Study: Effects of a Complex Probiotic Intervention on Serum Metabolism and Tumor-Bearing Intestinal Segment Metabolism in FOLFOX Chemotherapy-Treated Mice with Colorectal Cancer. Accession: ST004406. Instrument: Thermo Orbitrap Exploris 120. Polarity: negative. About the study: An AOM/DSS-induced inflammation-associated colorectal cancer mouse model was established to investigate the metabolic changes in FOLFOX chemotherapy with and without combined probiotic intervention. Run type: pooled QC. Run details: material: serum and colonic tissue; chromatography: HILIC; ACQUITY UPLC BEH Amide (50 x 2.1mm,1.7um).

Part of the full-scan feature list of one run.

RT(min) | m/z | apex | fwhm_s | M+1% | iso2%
3.13 | 549.797 | 1.9e4 | 4 | - | -
3.14 | 196.072 | 4.9e5 | 3 | - | -
3.14 | 376.905 | 6.5e4 | 11 | - | -
3.14 | 334.895 | 4.6e4 | 10 | - | -
3.14 | 164.938 | 4.3e4 | 7 | - | -
3.14 | 278.929 | 4.1e4 | 12 | - | -
3.14 | 314.064 | 2.8e4 | 8 | - | -
3.14 | 575.834 | 2.4e4 | 9 | - | -
3.14 | 318.863 | 2.3e4 | 10 | - | -
3.14 | 416.840 | 2.2e4 | 9 | - | -
3.14 | 477.857 | 2.1e4 | 8 | - | -
3.14 | 252.062 | 2.1e4 | 6 | - | -
3.14 | 220.887 | 2.0e4 | 10 | - | -
3.16 | 242.051 | 3.3e5 | 8 | 8 | -
3.17 | 88.040 | 3.5e5 | 3 | - | -
3.17 | 341.083 | 3.5e5 | 6 | 12 | 3
3.17 | 173.056 | 2.2e5 | 3 | - | -
3.17 | 230.114 | 5.2e4 | 3 | - | -
3.17 | 325.088 | 4.9e4 | 7 | 20 | -
3.17 | 253.056 | 4.3e4 | 6 | - | -
3.17 | 163.061 | 2.9e4 | 6 | - | -
3.17 | 155.046 | 2.3e4 | 8 | - | -
3.18 | 236.918 | 2.4e4 | 10 | - | -
3.20 | 102.056 | 1.2e5 | 4 | - | -
3.20 | 213.113 | 4.5e4 | 6 | - | -
3.20 | 254.015 | 2.3e4 | 6 | - | -
3.21 | 243.123 | 3.6e4 | 3 | - | -
3.21 | 379.880 | 2.6e4 | 8 | - | -
3.21 | 170.057 | 2.4e4 | 5 | - | -
3.21 | 556.886 | 2.4e4 | 8 | - | -
3.22 | 199.097 | 1.6e5 | 3 | - | -
3.22 | 165.019 | 4.3e4 | 12 | - | -
3.22 | 271.155 | 3.4e4 | 3 | - | -
3.22 | 458.908 | 3.0e4 | 8 | - | -
3.22 | 307.084 | 2.5e4 | 5 | - | -
3.23 | 478.984 | 2.5e4 | 5 | - | -
3.23 | 416.898 | 2.0e4 | 7 | - | -
3.25 | 201.113 | 1.1e5 | 4 | - | -
3.25 | 360.932 | 3.7e4 | 5 | - | -
3.26 | 171.066 | 6.2e4 | 3 | - | -
3.26 | 524.938 | 5.0e4 | 2 | - | -
3.29 | 927.465 | 1.8e6 | 2 | - | -
3.29 | 373.009 | 1.5e6 | 7 | - | -
3.29 | 127.001 | 1.4e6 | 9 | - | -
3.29 | 886.464 | 1.3e6 | 7 | - | -
3.29 | 171.027 | 1.1e6 | 9 | - | -
3.29 | 1050.470 | 1.1e6 | 6 | - | -
3.29 | 567.004 | 9.6e5 | 8 | - | -
3.29 | 291.006 | 9.6e5 | 7 | - | -
3.29 | 485.001 | 9.5e5 | 7 | - | -
3.29 | 402.998 | 6.1e5 | 8 | - | -
3.31 | 1131.971 | 1.7e6 | 6 | - | -
3.31 | 537.014 | 1.5e6 | 6 | - | -
3.31 | 1009.969 | 1.3e6 | 7 | - | -
3.31 | 701.020 | 8.3e5 | 6 | - | -
3.31 | 699.499 | 6.3e5 | 5 | - | -
3.31 | 124.001 | 5.9e5 | 6 | - | -
3.31 | 117.257 | 4.0e5 | 3 | - | -
3.31 | 499.038 | 3.8e5 | 5 | - | -
3.31 | 155.032 | 3.5e5 | 9 | - | -
3.32 | 97.672 | 1.7e6 | 4 | - | -
3.32 | 1133.039 | 1.5e6 | 2 | - | -
3.32 | 1188.042 | 9.0e5 | 3 | - | -
3.32 | 417.035 | 8.7e5 | 3 | - | -
3.32 | 785.013 | 8.4e5 | 3 | - | -
3.32 | 109.445 | 8.2e5 | 3 | - | -
3.32 | 781.502 | 6.1e5 | 4 | - | -
3.32 | 731.010 | 6.0e5 | 5 | - | -
3.32 | 85.336 | 5.7e5 | 3 | - | -
3.32 | 89.891 | 5.4e5 | 4 | - | -
3.32 | 103.558 | 5.3e5 | 3 | - | -
3.32 | 82.003 | 5.3e5 | 7 | - | -
3.32 | 96.757 | 5.2e5 | 5 | - | -
3.32 | 99.003 | 4.8e5 | 5 | - | -
3.32 | 826.013 | 4.4e5 | 3 | - | -
3.32 | 797.993 | 3.7e5 | 3 | - | -
3.33 | 70.449 | 1.8e6 | 5 | - | -
3.33 | 756.539 | 1.8e6 | 4 | 55 | -
3.33 | 455.012 | 1.6e6 | 7 | - | -
3.33 | 79.560 | 1.4e6 | 5 | - | -
3.33 | 1160.373 | 1.2e6 | 3 | - | -
3.33 | 1097.717 | 1.1e6 | 3 | 164 | -
3.33 | 106.783 | 1.0e6 | 4 | - | -
3.33 | 1168.692 | 9.4e5 | 3 | - | -
3.33 | 1125.386 | 9.0e5 | 3 | - | -
3.33 | 565.046 | 7.7e5 | 3 | - | -
3.33 | 94.447 | 6.8e5 | 3 | - | -
3.33 | 115.895 | 6.7e5 | 3 | - | -
3.33 | 401.040 | 6.6e5 | 5 | - | -
3.33 | 744.010 | 6.3e5 | 3 | - | -
3.33 | 1179.720 | 5.7e5 | 3 | 229 | -
3.33 | 108.114 | 5.5e5 | 3 | - | -
3.33 | 783.023 | 5.2e5 | 4 | - | -
3.33 | 137.759 | 5.1e5 | 4 | - | -
3.33 | 93.116 | 5.1e5 | 3 | - | -
3.33 | 112.670 | 5.0e5 | 3 | - | -
3.33 | 581.040 | 4.9e5 | 4 | - | -
3.33 | 102.227 | 4.4e5 | 4 | - | -
3.33 | 111.339 | 4.3e5 | 3 | - | -
3.33 | 70.560 | 4.1e5 | 4 | - | -
3.33 | 80.780 | 3.4e5 | 4 | - | -
3.33 | 264.015 | 3.2e5 | 10 | - | -
3.33 | 99.058 | 2.9e5 | 3 | - | -
3.34 | 1190.513 | 1.9e6 | 3 | - | -
3.34 | 1161.492 | 1.9e6 | 5 | - | -
3.34 | 1120.491 | 1.8e6 | 5 | - | -
3.34 | 72.999 | 1.6e6 | 7 | - | -
3.34 | 905.010 | 1.5e6 | 5 | - | -
3.34 | 82.111 | 1.4e6 | 6 | - | -
3.34 | 91.222 | 1.4e6 | 5 | - | -
3.34 | 619.017 | 1.1e6 | 6 | - | -
3.34 | 100.334 | 1.1e6 | 5 | - | -
3.34 | 494.993 | 6.9e5 | 7 | - | -
3.34 | 118.557 | 6.6e5 | 4 | - | -
3.34 | 658.498 | 5.4e5 | 5 | - | -
3.34 | 86.667 | 5.2e5 | 3 | - | -
3.34 | 76.256 | 3.9e5 | 6 | - | -
3.34 | 337.235 | 3.4e5 | 8 | - | -
3.34 | 554.009 | 3.4e5 | 7 | - | -
3.35 | 141.007 | 1.9e6 | 9 | - | -
3.35 | 141.028 | 1.4e6 | 9 | - | -
3.35 | 673.025 | 1.3e6 | 7 | - | -
3.35 | 1132.472 | 1.2e6 | 3 | - | -
3.35 | 1091.470 | 1.1e6 | 6 | 100 | -
3.35 | 915.985 | 1.1e6 | 5 | - | -
3.35 | 141.003 | 1.0e6 | 9 | - | -
3.35 | 956.988 | 1.0e6 | 5 | - | -
3.35 | 942.994 | 8.3e5 | 7 | - | -
3.35 | 77.555 | 5.0e5 | 5 | - | -
3.35 | 209.003 | 4.2e5 | 7 | - | -
3.36 | 860.991 | 1.9e6 | 8 | - | -
3.36 | 669.476 | 1.6e6 | 5 | 50 | -
3.36 | 1061.948 | 1.6e6 | 6 | - | -
3.36 | 1020.945 | 1.6e6 | 3 | 27 | -
3.36 | 533.990 | 1.5e6 | 3 | - | -
3.36 | 938.944 | 1.5e6 | 3 | 37 | -
3.36 | 1009.468 | 1.4e6 | 3 | - | -
3.36 | 635.987 | 1.3e6 | 5 | 40 | -
3.36 | 1102.947 | 1.3e6 | 3 | - | -
3.36 | 575.493 | 1.2e6 | 7 | - | -
3.36 | 1143.952 | 1.1e6 | 7 | - | -
3.36 | 1173.475 | 1.0e6 | 5 | 78 | -
3.36 | 1062.451 | 8.3e5 | 3 | - | -
3.36 | 1184.956 | 8.2e5 | 3 | - | -
3.36 | 857.443 | 6.8e5 | 7 | - | -
3.36 | 1021.448 | 6.0e5 | 3 | 73 | -
3.36 | 1048.958 | 5.1e5 | 3 | - | -
3.36 | 223.008 | 4.8e5 | 5 | - | -
3.37 | 897.942 | 1.9e6 | 3 | - | -
3.37 | 688.971 | 1.8e6 | 4 | - | -
3.37 | 979.946 | 1.7e6 | 3 | - | -
3.37 | 628.475 | 1.6e6 | 4 | 44 | -
3.37 | 729.972 | 1.4e6 | 4 | - | -
3.37 | 927.465 | 1.3e6 | 5 | 99 | -
3.37 | 884.953 | 1.3e6 | 4 | - | -
3.37 | 1032.926 | 1.3e6 | 3 | 40 | -
3.37 | 763.460 | 1.2e6 | 3 | 74 | -
3.37 | 845.462 | 1.1e6 | 7 | 81 | -
3.37 | 676.990 | 1.1e6 | 4 | - | -
3.37 | 1114.929 | 1.1e6 | 3 | - | -
3.37 | 1155.932 | 9.4e5 | 3 | - | -
3.37 | 991.926 | 8.7e5 | 3 | - | -
3.37 | 939.445 | 8.2e5 | 3 | 70 | -
3.37 | 770.975 | 8.1e5 | 4 | - | -
3.37 | 1073.929 | 7.4e5 | 3 | - | -
3.37 | 472.002 | 6.5e5 | 7 | - | -
3.37 | 722.459 | 5.3e5 | 3 | 87 | -
3.37 | 689.472 | 4.7e5 | 4 | - | -
3.37 | 595.489 | 4.7e5 | 3 | - | -
3.37 | 1033.428 | 4.4e5 | 3 | 115 | -
3.37 | 607.470 | 3.5e5 | 4 | - | -
3.37 | 553.011 | 3.5e5 | 7 | - | -
3.38 | 647.969 | 1.8e6 | 3 | 41 | -
3.38 | 950.925 | 1.6e6 | 3 | 19 | -
3.38 | 606.968 | 1.5e6 | 3 | - | -
3.38 | 815.940 | 1.4e6 | 3 | - | -
3.38 | 545.970 | 1.2e6 | 5 | - | -
3.38 | 639.954 | 1.1e6 | 5 | - | -
3.38 | 782.954 | 9.8e5 | 3 | - | -
3.38 | 741.952 | 9.0e5 | 3 | - | -
3.38 | 966.955 | 8.8e5 | 9 | - | -
3.38 | 553.984 | 8.4e5 | 3 | - | -
3.38 | 587.474 | 7.9e5 | 5 | 56 | -
3.38 | 604.017 | 7.5e5 | 5 | - | -
3.38 | 802.950 | 7.3e5 | 5 | - | -
3.38 | 389.999 | 7.2e5 | 8 | - | -
3.38 | 823.956 | 7.0e5 | 3 | - | -
3.38 | 565.967 | 6.9e5 | 5 | 45 | -
3.38 | 909.922 | 5.5e5 | 3 | - | -
3.38 | 775.440 | 5.4e5 | 3 | - | -
3.38 | 681.457 | 5.0e5 | 3 | 112 | -
3.38 | 692.936 | 4.5e5 | 5 | - | -
3.38 | 876.938 | 4.3e5 | 3 | - | -
3.38 | 141.062 | 4.2e5 | 3 | - | -
3.38 | 816.441 | 4.0e5 | 3 | - | -
3.38 | 794.934 | 3.8e5 | 3 | - | -
3.38 | 742.454 | 3.4e5 | 3 | - | -
3.38 | 827.920 | 3.3e5 | 4 | - | -
3.38 | 640.456 | 3.2e5 | 3 | - | -
3.38 | 463.011 | 3.2e5 | 3 | - | -
